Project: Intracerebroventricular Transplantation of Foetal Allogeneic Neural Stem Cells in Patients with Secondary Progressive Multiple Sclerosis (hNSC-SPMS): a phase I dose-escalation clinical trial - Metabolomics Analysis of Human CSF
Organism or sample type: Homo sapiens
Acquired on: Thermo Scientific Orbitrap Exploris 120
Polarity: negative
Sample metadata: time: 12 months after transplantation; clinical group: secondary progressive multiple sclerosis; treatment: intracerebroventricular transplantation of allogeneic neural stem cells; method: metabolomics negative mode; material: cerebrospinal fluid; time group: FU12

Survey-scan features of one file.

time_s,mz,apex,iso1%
198,114.9362,1.0e5,-
198,387.0973,9.3e5,17
198,78.9189,5.2e5,-
198,118.9328,3.8e5,-
198,316.0573,2.7e5,-
198,173.0251,2.6e5,-
198,519.3909,2.5e5,-
198,579.0706,2.4e5,-
198,599.5446,2.0e5,-
198,317.0549,2.0e5,-
198,99.9258,1.9e5,-
198,799.1439,1.9e5,-
198,535.4028,1.7e5,-
198,142.0203,1.6e5,-
198,425.1855,1.5e5,-
198,698.1653,1.4e5,-
198,115.0037,1.2e5,-
199,277.0513,4.4e5,-
199,795.1473,6.4e5,60
199,685.1155,4.3e5,67
199,658.0972,2.7e5,-
199,748.1111,2.1e5,-
199,737.1425,1.8e5,-
199,161.9136,1.6e5,-
199,721.0932,3.7e5,-
199,136.8632,3.0e5,-
199,822.1659,1.6e5,-
199,449.0776,1.2e6,20
199,581.1402,6.3e5,53
199,80.9169,5.7e5,-
199,523.0620,4.1e5,47
199,433.0664,4.0e5,-
199,723.0897,2.3e5,-
200,301.0058,6.9e5,-
200,519.1033,5.0e5,29
200,463.0956,4.3e5,-
200,527.0880,3.1e5,-
200,491.0905,2.1e5,-
200,366.2684,1.9e5,-
200,302.0054,1.8e5,-
